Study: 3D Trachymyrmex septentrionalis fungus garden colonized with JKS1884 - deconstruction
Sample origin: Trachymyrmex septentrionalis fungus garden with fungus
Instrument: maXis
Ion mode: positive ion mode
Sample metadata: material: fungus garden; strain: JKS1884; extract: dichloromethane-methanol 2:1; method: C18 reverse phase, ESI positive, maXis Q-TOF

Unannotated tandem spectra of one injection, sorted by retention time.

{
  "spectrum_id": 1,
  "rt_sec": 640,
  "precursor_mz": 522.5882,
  "ions": [[212.238, 22], [256.301, 27], [267.264, 27], [268.295, 80], [270.282, 41], [270.322, 24], [282.316, 65], [284.328, 28], [296.331, 27], [312.362, 25], [323.329, 23], [328.355, 74], [352.354, 64], [353.355, 19], [354.374, 23], [356.391, 53], [370.341, 19], [370.363, 22], [482.505, 19], [519.482, 21], [520.576, 111], [522.592, 999]]
}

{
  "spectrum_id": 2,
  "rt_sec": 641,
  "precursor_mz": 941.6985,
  "ions": [[449.289, 133], [541.387, 127], [599.396, 144], [611.468, 140], [629.477, 152], [630.479, 135], [671.496, 171], [683.484, 186], [684.494, 170], [701.502, 324], [702.503, 201], [713.482, 140], [740.591, 162], [741.588, 147], [765.531, 714], [766.529, 249], [835.611, 380], [836.601, 161], [853.624, 999], [854.624, 559], [855.626, 129], [941.707, 173]]
}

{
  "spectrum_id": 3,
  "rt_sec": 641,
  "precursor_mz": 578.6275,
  "ions": [[183.210, 38], [197.087, 54], [239.241, 72], [245.192, 39], [254.292, 34], [256.264, 46], [267.266, 36], [268.301, 58], [270.315, 114], [294.318, 55], [295.302, 54], [300.334, 181], [301.334, 42], [312.329, 38], [323.328, 58], [325.372, 36], [326.378, 97], [327.380, 45], [338.375, 42], [562.591, 49], [576.651, 188], [578.627, 999]]
}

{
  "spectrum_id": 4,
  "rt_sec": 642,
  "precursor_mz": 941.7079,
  "ions": [[253.067, 188], [335.217, 426], [377.260, 243], [461.353, 233], [462.357, 246], [575.408, 188], [611.468, 195], [683.489, 341], [684.491, 275], [701.498, 407], [724.518, 188], [725.532, 203], [737.525, 216], [740.606, 242], [765.537, 330], [766.538, 257], [771.571, 212], [835.606, 256], [836.608, 254], [853.611, 999], [854.615, 391], [941.714, 323]]
}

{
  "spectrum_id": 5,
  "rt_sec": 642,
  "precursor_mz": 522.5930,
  "ions": [[109.034, 34], [239.236, 32], [267.268, 50], [268.275, 44], [268.300, 90], [269.301, 50], [270.282, 39], [270.317, 67], [282.317, 37], [298.311, 29], [300.323, 47], [323.336, 30], [328.356, 109], [329.362, 26], [336.347, 28], [352.355, 29], [354.379, 41], [356.387, 49], [370.374, 64], [519.571, 27], [520.577, 86], [522.593, 999]]
}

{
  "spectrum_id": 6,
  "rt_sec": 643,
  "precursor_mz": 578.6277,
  "ions": [[109.102, 70], [154.132, 42], [256.300, 47], [267.268, 97], [268.263, 38], [268.298, 46], [270.316, 176], [282.308, 61], [285.334, 39], [295.294, 97], [296.334, 93], [300.325, 145], [301.328, 70], [310.320, 55], [323.331, 61], [324.360, 36], [326.370, 52], [539.396, 38], [562.634, 50], [576.625, 73], [576.676, 37], [578.634, 999]]
}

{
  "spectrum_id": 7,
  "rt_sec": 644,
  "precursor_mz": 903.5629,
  "ions": [[199.143, 41], [459.207, 46], [473.232, 74], [474.224, 43], [488.251, 55], [515.241, 177], [516.250, 83], [520.250, 82], [531.237, 70], [548.263, 50], [575.258, 495], [575.501, 46], [576.266, 293], [660.287, 88], [661.213, 53], [661.300, 999], [662.299, 401], [663.299, 125], [869.561, 57], [871.519, 51], [871.568, 42], [903.576, 304]]
}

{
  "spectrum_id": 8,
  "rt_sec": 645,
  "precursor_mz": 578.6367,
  "ions": [[109.112, 34], [239.234, 52], [256.273, 35], [268.277, 40], [270.312, 82], [271.309, 38], [284.327, 79], [295.299, 92], [296.324, 110], [300.325, 147], [323.324, 72], [324.367, 111], [326.379, 57], [340.362, 32], [340.404, 43], [356.389, 42], [537.401, 39], [563.628, 42], [575.382, 34], [576.572, 38], [576.631, 119], [578.636, 999]]
}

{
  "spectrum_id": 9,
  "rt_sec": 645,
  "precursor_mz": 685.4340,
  "ions": [[106.964, 76], [133.107, 64], [214.044, 54], [221.106, 57], [225.170, 54], [261.149, 61], [323.139, 62], [496.276, 77], [505.334, 98], [685.438, 999]]
}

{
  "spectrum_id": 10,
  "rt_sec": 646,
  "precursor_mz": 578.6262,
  "ions": [[137.135, 141], [239.238, 335], [256.264, 355], [267.264, 344], [270.317, 179], [282.275, 141], [282.325, 269], [284.319, 154], [295.300, 542], [296.304, 236], [296.332, 492], [298.293, 146], [300.322, 999], [301.325, 311], [322.352, 157], [323.317, 227], [324.351, 196], [326.377, 333], [338.369, 337], [340.391, 161], [341.027, 150], [576.643, 842]]
}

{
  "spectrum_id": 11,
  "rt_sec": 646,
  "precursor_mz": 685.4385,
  "ions": [[147.081, 43], [211.093, 49], [259.174, 49], [323.141, 106], [343.219, 52], [355.165, 45], [379.336, 44], [472.360, 58], [638.484, 43], [642.625, 44], [682.748, 44], [685.438, 999]]
}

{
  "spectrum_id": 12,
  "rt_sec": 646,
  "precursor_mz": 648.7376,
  "ions": [[158.152, 56], [191.101, 305], [192.103, 96], [253.104, 59], [254.289, 54], [301.215, 53], [323.333, 49], [328.351, 122], [340.409, 79], [354.376, 51], [356.407, 70], [445.337, 52], [573.540, 75], [590.208, 49], [592.667, 67], [645.650, 69], [646.711, 98], [648.734, 999]]
}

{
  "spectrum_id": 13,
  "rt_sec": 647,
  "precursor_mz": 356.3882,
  "ions": [[103.076, 49], [183.062, 36], [226.259, 40], [255.285, 43], [272.293, 66], [286.306, 33], [300.329, 53], [310.348, 123], [311.347, 62], [311.983, 31], [338.374, 37], [354.409, 999]]
}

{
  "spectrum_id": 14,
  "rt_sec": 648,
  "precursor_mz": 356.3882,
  "ions": [[114.125, 32], [118.968, 32], [171.178, 37], [268.310, 35], [300.321, 71], [301.327, 33], [310.347, 135], [311.353, 49], [338.377, 37], [354.409, 999], [356.383, 68]]
}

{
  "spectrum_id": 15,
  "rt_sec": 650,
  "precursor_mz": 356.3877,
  "ions": [[142.162, 38], [160.174, 31], [268.301, 32], [300.324, 44], [310.350, 172], [311.360, 47], [354.368, 68], [354.411, 999]]
}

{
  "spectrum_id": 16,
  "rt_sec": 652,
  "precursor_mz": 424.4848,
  "ions": [[172.201, 21], [184.199, 16], [224.207, 17], [235.121, 16], [243.201, 16], [254.282, 76], [256.293, 31], [256.321, 23], [272.285, 73], [282.313, 51], [284.334, 41], [300.319, 174], [301.328, 38], [338.336, 21], [338.374, 48], [339.377, 24], [340.375, 18], [422.404, 28], [422.469, 22], [424.483, 999]]
}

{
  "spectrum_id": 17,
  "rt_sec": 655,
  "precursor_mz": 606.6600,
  "ions": [[255.052, 14], [267.262, 57], [268.276, 16], [282.309, 28], [284.298, 37], [284.334, 21], [296.326, 18], [297.338, 15], [323.325, 41], [326.377, 15], [327.381, 20], [328.362, 21], [338.365, 14], [338.390, 18], [340.395, 21], [352.392, 47], [355.349, 15], [356.379, 33], [357.050, 15], [590.632, 16], [604.638, 33], [606.654, 999]]
}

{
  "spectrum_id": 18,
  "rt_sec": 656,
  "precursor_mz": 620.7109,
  "ions": [[95.085, 123], [247.931, 88], [262.241, 99], [282.279, 171], [282.309, 139], [287.942, 130], [300.280, 255], [300.316, 999], [301.321, 104], [331.930, 93], [351.953, 156], [368.384, 92], [393.959, 312], [413.960, 157], [475.979, 96], [477.928, 86], [477.977, 319], [539.991, 560], [553.436, 90], [557.999, 161], [604.630, 85], [618.677, 357]]
}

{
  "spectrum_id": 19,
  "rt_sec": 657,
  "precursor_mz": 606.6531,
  "ions": [[179.109, 14], [256.264, 15], [267.275, 49], [271.047, 12], [277.145, 12], [282.321, 11], [283.262, 11], [284.300, 41], [284.329, 21], [286.320, 11], [296.331, 44], [298.313, 18], [323.336, 75], [324.341, 33], [340.398, 16], [352.400, 20], [353.401, 15], [354.375, 19], [356.388, 20], [590.667, 25], [604.650, 35], [606.659, 999]]
}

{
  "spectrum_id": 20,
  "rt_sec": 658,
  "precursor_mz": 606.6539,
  "ions": [[225.109, 12], [267.269, 84], [269.277, 12], [282.300, 14], [284.294, 38], [296.333, 44], [297.331, 16], [298.356, 14], [299.308, 11], [300.321, 13], [323.331, 53], [326.377, 26], [328.364, 38], [338.379, 23], [340.399, 37], [352.386, 40], [356.382, 22], [590.657, 22], [591.660, 18], [604.644, 29], [604.981, 20], [606.653, 999]]
}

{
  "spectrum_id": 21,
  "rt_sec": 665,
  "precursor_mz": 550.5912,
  "ions": [[97.102, 30], [254.280, 23], [267.233, 21], [267.267, 256], [268.273, 39], [270.316, 36], [282.312, 30], [284.330, 39], [285.327, 42], [296.331, 277], [297.339, 41], [298.309, 49], [298.349, 20], [299.315, 23], [300.326, 56], [301.325, 21], [326.376, 21], [356.385, 44], [534.581, 28], [548.568, 56], [548.616, 77], [550.589, 999]]
}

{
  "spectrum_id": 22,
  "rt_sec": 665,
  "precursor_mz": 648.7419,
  "ions": [[250.224, 43], [254.281, 37], [294.304, 41], [296.278, 48], [310.354, 99], [328.350, 126], [329.355, 43], [352.391, 37], [407.197, 70], [408.455, 37], [417.312, 47], [559.398, 37], [632.679, 41], [646.715, 112], [646.760, 40], [648.741, 999]]
}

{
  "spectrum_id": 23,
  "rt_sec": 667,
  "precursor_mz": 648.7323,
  "ions": [[240.266, 47], [267.121, 48], [282.300, 39], [300.333, 71], [328.359, 59], [329.364, 45], [340.377, 63], [341.349, 38], [341.385, 41], [356.384, 50], [366.419, 54], [632.663, 39], [645.668, 46], [646.730, 64], [648.736, 999]]
}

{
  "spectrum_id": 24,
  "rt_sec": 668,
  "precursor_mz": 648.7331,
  "ions": [[97.060, 52], [203.032, 43], [251.115, 52], [328.335, 97], [340.376, 51], [366.410, 59], [380.426, 49], [426.479, 45], [479.232, 50], [536.618, 45], [646.734, 127], [648.731, 999]]
}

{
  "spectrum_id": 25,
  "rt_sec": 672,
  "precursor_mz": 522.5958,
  "ions": [[95.088, 16], [111.117, 18], [142.989, 20], [221.104, 14], [267.271, 22], [268.298, 45], [270.315, 95], [272.300, 17], [282.266, 20], [282.308, 23], [284.337, 22], [296.329, 65], [323.328, 33], [326.370, 16], [338.380, 33], [356.387, 19], [359.916, 14], [406.397, 15], [481.302, 18], [506.583, 26], [520.572, 107], [522.592, 999]]
}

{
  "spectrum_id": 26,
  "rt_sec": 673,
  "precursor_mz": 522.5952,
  "ions": [[111.123, 21], [123.092, 22], [131.986, 18], [239.233, 38], [256.299, 16], [267.270, 40], [268.304, 27], [270.315, 108], [271.311, 15], [282.310, 24], [284.331, 25], [296.334, 86], [300.320, 27], [310.328, 21], [339.383, 15], [352.369, 24], [356.389, 62], [357.394, 26], [439.856, 17], [506.557, 22], [520.576, 106], [522.594, 999]]
}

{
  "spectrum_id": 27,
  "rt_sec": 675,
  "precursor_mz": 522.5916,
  "ions": [[135.084, 26], [141.128, 20], [168.147, 20], [175.109, 25], [239.239, 53], [240.243, 30], [240.277, 20], [267.274, 26], [268.295, 23], [270.280, 28], [270.310, 30], [271.315, 40], [273.291, 19], [296.331, 82], [300.335, 31], [328.354, 31], [338.383, 56], [352.405, 21], [356.385, 40], [506.577, 41], [520.583, 87], [522.594, 999]]
}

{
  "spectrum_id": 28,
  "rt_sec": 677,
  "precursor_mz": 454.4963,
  "ions": [[119.962, 49], [187.038, 56], [219.171, 64], [258.301, 50], [282.318, 213], [284.325, 289], [285.330, 84], [300.326, 236], [301.320, 76], [302.333, 69], [304.158, 62], [309.173, 67], [312.346, 52], [324.364, 66], [336.219, 51], [338.372, 62], [339.381, 61], [340.399, 73], [356.379, 50], [452.520, 999]]
}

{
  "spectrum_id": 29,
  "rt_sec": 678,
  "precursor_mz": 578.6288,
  "ions": [[114.095, 29], [116.106, 36], [256.258, 51], [267.269, 90], [270.274, 37], [296.311, 38], [300.322, 110], [308.333, 32], [310.353, 27], [311.356, 28], [312.320, 32], [324.363, 60], [326.346, 47], [326.379, 42], [338.384, 54], [340.392, 45], [352.382, 26], [356.386, 65], [576.638, 86], [578.628, 999]]
}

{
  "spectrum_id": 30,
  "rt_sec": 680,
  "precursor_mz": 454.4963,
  "ions": [[156.140, 41], [163.167, 68], [200.236, 54], [254.254, 39], [254.286, 98], [258.288, 39], [282.313, 167], [284.326, 88], [285.336, 66], [298.306, 43], [300.324, 233], [301.328, 42], [338.379, 48], [340.377, 62], [357.363, 40], [378.411, 58], [435.284, 40], [452.517, 999], [454.501, 39]]
}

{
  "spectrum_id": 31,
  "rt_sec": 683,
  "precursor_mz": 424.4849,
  "ions": [[221.104, 24], [233.090, 26], [237.094, 26], [300.325, 165], [305.154, 21], [338.378, 23], [340.391, 69], [341.400, 29], [351.167, 22], [356.382, 92], [424.484, 999]]
}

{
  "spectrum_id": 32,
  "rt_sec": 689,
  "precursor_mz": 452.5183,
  "ions": [[200.231, 101], [284.326, 174], [285.328, 57], [299.153, 43], [328.362, 166], [352.400, 44], [367.412, 54], [382.395, 59], [384.420, 46], [436.494, 50], [450.497, 54], [452.516, 999]]
}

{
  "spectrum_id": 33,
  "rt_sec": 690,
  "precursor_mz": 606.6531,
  "ions": [[267.270, 64], [268.272, 36], [282.318, 32], [283.317, 15], [284.297, 22], [284.329, 33], [296.332, 63], [298.306, 25], [298.352, 22], [323.327, 51], [324.335, 34], [327.386, 18], [328.359, 41], [329.358, 14], [338.376, 14], [341.397, 24], [352.387, 42], [354.368, 20], [590.666, 26], [604.652, 18], [604.687, 33], [606.656, 999]]
}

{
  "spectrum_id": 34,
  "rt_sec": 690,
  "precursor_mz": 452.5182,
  "ions": [[170.200, 41], [184.207, 40], [214.147, 38], [228.264, 47], [252.148, 69], [253.821, 38], [256.294, 65], [258.276, 60], [282.315, 111], [300.328, 116], [368.340, 38], [368.418, 40], [394.414, 50], [396.409, 43], [450.321, 48], [450.503, 81], [452.514, 999]]
}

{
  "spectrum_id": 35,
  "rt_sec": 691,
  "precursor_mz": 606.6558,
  "ions": [[109.097, 21], [153.112, 18], [267.269, 110], [268.270, 18], [282.315, 21], [284.330, 20], [294.320, 14], [296.328, 21], [300.337, 19], [323.301, 24], [323.333, 50], [324.340, 16], [327.368, 17], [328.355, 30], [329.356, 17], [352.386, 33], [354.375, 18], [357.389, 15], [590.648, 21], [604.625, 30], [604.675, 61], [606.655, 999]]
}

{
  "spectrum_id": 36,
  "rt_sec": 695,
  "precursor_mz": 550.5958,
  "ions": [[111.119, 36], [209.080, 26], [242.294, 32], [267.086, 22], [267.265, 189], [268.271, 68], [270.304, 35], [282.319, 26], [284.328, 68], [285.330, 25], [296.262, 24], [296.284, 35], [296.328, 187], [297.331, 29], [300.335, 50], [314.299, 57], [340.391, 30], [356.396, 40], [534.602, 47], [548.557, 38], [548.616, 96], [550.596, 999]]
}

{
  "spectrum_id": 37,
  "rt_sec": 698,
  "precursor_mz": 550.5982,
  "ions": [[95.090, 24], [126.956, 21], [242.277, 22], [267.268, 135], [268.273, 45], [270.313, 30], [282.312, 22], [284.328, 69], [296.291, 99], [296.333, 148], [297.338, 62], [298.312, 46], [298.350, 43], [300.321, 69], [314.299, 20], [315.315, 20], [356.391, 32], [534.581, 23], [535.607, 21], [548.564, 23], [548.613, 115], [550.593, 999]]
}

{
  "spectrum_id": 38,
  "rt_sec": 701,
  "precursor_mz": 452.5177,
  "ions": [[133.975, 49], [200.243, 155], [282.316, 56], [285.340, 55], [300.325, 147], [328.355, 201], [329.360, 96], [340.407, 43], [367.406, 40], [390.345, 45], [393.188, 40], [435.469, 38], [450.504, 103], [452.523, 999]]
}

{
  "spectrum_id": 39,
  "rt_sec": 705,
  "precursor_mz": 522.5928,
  "ions": [[96.079, 23], [183.169, 29], [192.089, 26], [236.097, 22], [239.236, 35], [267.270, 36], [268.298, 77], [270.309, 53], [271.318, 52], [282.314, 27], [284.327, 44], [296.329, 86], [298.344, 25], [328.358, 65], [329.353, 27], [339.377, 32], [356.398, 59], [370.405, 52], [506.555, 31], [507.574, 28], [520.570, 107], [522.595, 999]]
}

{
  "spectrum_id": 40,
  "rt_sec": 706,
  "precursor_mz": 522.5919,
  "ions": [[123.120, 19], [183.171, 19], [211.122, 15], [240.233, 17], [256.300, 27], [267.268, 45], [268.296, 44], [270.317, 71], [271.289, 15], [282.323, 19], [284.324, 20], [286.308, 30], [296.333, 42], [312.385, 18], [328.356, 42], [338.368, 16], [356.384, 92], [370.398, 17], [461.357, 19], [506.572, 23], [520.587, 69], [522.594, 999]]
}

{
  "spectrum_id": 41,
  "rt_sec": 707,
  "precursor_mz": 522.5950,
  "ions": [[223.055, 21], [239.237, 20], [240.230, 20], [267.263, 37], [268.303, 36], [269.309, 30], [270.284, 22], [270.310, 72], [271.323, 33], [272.318, 18], [282.325, 32], [284.327, 63], [296.339, 30], [310.341, 17], [328.352, 51], [338.370, 18], [356.375, 33], [356.398, 33], [370.412, 21], [464.516, 19], [520.562, 60], [522.591, 999]]
}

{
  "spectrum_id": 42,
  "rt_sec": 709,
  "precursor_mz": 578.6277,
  "ions": [[114.093, 50], [217.190, 59], [239.241, 57], [267.267, 109], [268.296, 57], [270.316, 126], [285.333, 80], [295.304, 68], [296.301, 89], [300.318, 187], [301.332, 68], [322.301, 49], [323.332, 56], [324.375, 76], [326.375, 156], [338.367, 49], [352.354, 51], [352.391, 60], [384.420, 41], [562.628, 46], [576.646, 200], [578.634, 999]]
}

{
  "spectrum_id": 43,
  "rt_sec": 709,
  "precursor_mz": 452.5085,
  "ions": [[142.163, 236], [144.172, 413], [156.174, 253], [172.220, 299], [253.033, 249], [256.305, 223], [282.320, 329], [284.327, 485], [298.132, 223], [300.322, 822], [310.331, 253], [328.350, 708], [329.360, 999], [338.373, 459], [339.391, 358], [354.391, 232], [366.391, 223], [383.410, 228], [434.469, 902], [450.497, 658]]
}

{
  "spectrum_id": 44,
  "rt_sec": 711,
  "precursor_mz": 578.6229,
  "ions": [[239.237, 40], [267.264, 69], [268.301, 44], [270.317, 85], [278.288, 34], [282.314, 36], [284.328, 78], [295.298, 64], [296.338, 39], [297.341, 41], [300.326, 146], [301.330, 43], [324.361, 61], [326.336, 64], [326.376, 101], [340.396, 62], [342.324, 36], [356.391, 36], [562.635, 57], [576.521, 49], [576.639, 157], [578.622, 999]]
}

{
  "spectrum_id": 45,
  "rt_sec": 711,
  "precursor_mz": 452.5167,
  "ions": [[97.068, 34], [127.034, 32], [171.033, 40], [200.234, 56], [203.030, 30], [235.096, 33], [258.269, 31], [284.332, 29], [295.143, 28], [300.321, 33], [301.345, 31], [328.355, 34], [329.366, 48], [339.134, 30], [339.192, 28], [340.353, 43], [341.356, 46], [352.383, 50], [366.406, 49], [450.502, 79], [452.516, 999]]
}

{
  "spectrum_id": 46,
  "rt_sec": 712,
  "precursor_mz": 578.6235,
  "ions": [[109.103, 40], [155.186, 34], [239.235, 77], [267.267, 76], [270.317, 104], [284.340, 42], [296.334, 80], [300.324, 181], [310.337, 41], [323.328, 43], [324.363, 53], [326.347, 47], [326.377, 91], [327.379, 41], [328.357, 45], [338.383, 102], [342.339, 40], [352.383, 36], [562.350, 35], [562.623, 46], [576.632, 148], [578.627, 999]]
}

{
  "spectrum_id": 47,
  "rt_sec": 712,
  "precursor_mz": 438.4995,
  "ions": [[133.976, 69], [237.102, 48], [312.367, 54], [393.332, 56], [436.487, 150], [438.502, 999]]
}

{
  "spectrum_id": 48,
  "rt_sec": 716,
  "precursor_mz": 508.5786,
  "ions": [[256.299, 27], [284.329, 27], [338.375, 18], [356.387, 181], [357.389, 29], [508.579, 999]]
}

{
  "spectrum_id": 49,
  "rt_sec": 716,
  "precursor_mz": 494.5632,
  "ions": [[117.960, 36], [125.127, 38], [134.993, 47], [160.121, 37], [179.065, 40], [239.240, 70], [240.267, 37], [242.285, 65], [268.272, 42], [282.319, 61], [284.335, 43], [295.297, 39], [300.322, 490], [301.330, 144], [319.802, 37], [336.362, 46], [336.805, 43], [338.367, 47], [339.386, 39], [342.340, 62], [492.552, 98], [494.561, 999]]
}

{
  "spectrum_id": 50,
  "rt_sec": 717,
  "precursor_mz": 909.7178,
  "ions": [[149.121, 60], [189.089, 91], [207.090, 61], [239.234, 57], [319.162, 49], [335.215, 74], [377.163, 50], [473.363, 86], [501.353, 189], [502.273, 50], [503.359, 61], [525.358, 117], [526.366, 62], [685.517, 55], [753.531, 50], [781.594, 999], [782.593, 785], [783.604, 277], [784.602, 77], [785.612, 52], [907.704, 66], [909.722, 102]]
}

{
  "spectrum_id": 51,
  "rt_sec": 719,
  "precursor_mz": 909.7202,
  "ions": [[207.097, 111], [319.150, 42], [501.360, 142], [503.374, 50], [525.359, 55], [526.356, 50], [527.366, 49], [597.372, 44], [597.481, 60], [598.501, 53], [630.439, 68], [654.415, 42], [669.506, 68], [683.482, 44], [724.565, 39], [779.567, 41], [781.592, 999], [782.598, 740], [783.601, 189], [798.607, 42], [891.695, 58], [909.722, 198]]
}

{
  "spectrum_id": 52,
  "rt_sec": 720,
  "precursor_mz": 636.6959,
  "ions": [[282.318, 105], [284.331, 64], [298.264, 59], [310.307, 85], [312.360, 56], [314.302, 98], [315.308, 61], [315.333, 70], [327.336, 89], [338.398, 69], [353.399, 70], [354.433, 59], [355.383, 56], [356.388, 306], [357.386, 139], [382.399, 56], [538.538, 60], [595.468, 73], [618.686, 59], [634.574, 74], [634.681, 999], [636.701, 996]]
}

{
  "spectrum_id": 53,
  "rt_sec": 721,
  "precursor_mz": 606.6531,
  "ions": [[109.101, 28], [267.267, 61], [282.314, 19], [284.328, 35], [285.337, 15], [296.328, 68], [298.306, 15], [300.325, 21], [323.327, 64], [324.338, 16], [326.375, 18], [328.356, 33], [329.366, 18], [340.388, 25], [352.393, 35], [353.363, 16], [354.382, 15], [356.379, 23], [590.655, 32], [591.648, 22], [604.640, 14], [606.653, 999]]
}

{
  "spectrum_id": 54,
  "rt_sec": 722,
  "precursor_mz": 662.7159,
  "ions": [[135.974, 60], [149.062, 70], [228.232, 54], [284.306, 58], [285.337, 81], [300.324, 529], [312.325, 75], [338.368, 87], [340.271, 59], [352.356, 55], [363.186, 65], [375.208, 62], [403.242, 57], [495.260, 71], [662.714, 999]]
}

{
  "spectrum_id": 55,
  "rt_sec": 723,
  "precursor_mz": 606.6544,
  "ions": [[267.267, 61], [268.275, 18], [282.318, 12], [284.331, 29], [296.301, 12], [296.328, 41], [298.317, 18], [300.331, 17], [323.331, 92], [324.331, 36], [328.355, 45], [340.387, 28], [352.390, 28], [356.392, 20], [441.206, 11], [476.533, 11], [547.021, 11], [567.458, 13], [590.661, 21], [604.633, 19], [604.682, 33], [606.651, 999]]
}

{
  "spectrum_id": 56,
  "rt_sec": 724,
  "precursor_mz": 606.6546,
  "ions": [[267.268, 54], [268.305, 12], [283.270, 12], [283.319, 27], [284.337, 20], [294.296, 13], [296.335, 72], [323.333, 44], [326.380, 13], [327.385, 11], [328.356, 39], [340.382, 24], [341.397, 23], [352.390, 47], [353.394, 16], [356.385, 13], [418.286, 11], [587.583, 11], [590.672, 28], [604.652, 25], [604.708, 12], [606.653, 999]]
}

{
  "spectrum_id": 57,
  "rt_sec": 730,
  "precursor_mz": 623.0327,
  "ions": [[245.937, 60], [269.939, 67], [289.943, 89], [300.322, 53], [331.954, 171], [333.951, 56], [349.960, 52], [351.957, 100], [353.956, 66], [393.971, 204], [413.973, 150], [415.973, 167], [455.990, 179], [457.984, 98], [475.993, 279], [477.988, 443], [540.004, 963], [541.010, 77], [558.014, 361], [559.013, 74], [620.702, 333], [623.032, 999]]
}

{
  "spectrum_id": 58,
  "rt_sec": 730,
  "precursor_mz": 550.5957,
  "ions": [[142.157, 18], [145.096, 17], [267.267, 203], [268.270, 56], [282.321, 25], [284.330, 65], [296.328, 135], [297.338, 30], [299.354, 20], [300.327, 24], [368.273, 17], [371.797, 18], [424.478, 22], [442.787, 18], [444.822, 20], [445.795, 19], [499.831, 21], [532.591, 22], [534.597, 33], [547.346, 21], [548.610, 64], [550.593, 999]]
}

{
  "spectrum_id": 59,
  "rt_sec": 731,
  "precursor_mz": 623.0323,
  "ions": [[269.936, 49], [274.928, 55], [289.945, 75], [290.931, 70], [311.950, 49], [331.950, 104], [351.959, 61], [393.970, 268], [395.970, 53], [413.977, 160], [415.974, 159], [455.990, 232], [457.987, 62], [475.991, 198], [476.997, 52], [477.988, 455], [540.006, 999], [541.008, 91], [558.019, 344], [559.017, 64], [620.706, 294], [623.033, 966]]
}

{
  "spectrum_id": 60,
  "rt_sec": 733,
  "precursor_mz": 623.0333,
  "ions": [[158.965, 113], [226.955, 94], [248.981, 81], [289.938, 85], [290.925, 65], [331.955, 148], [349.957, 80], [351.959, 120], [353.951, 91], [393.968, 221], [413.975, 169], [415.971, 180], [455.987, 119], [475.994, 296], [476.997, 70], [477.985, 434], [478.989, 69], [540.006, 988], [541.007, 106], [558.014, 325], [620.701, 192], [623.030, 999]]
}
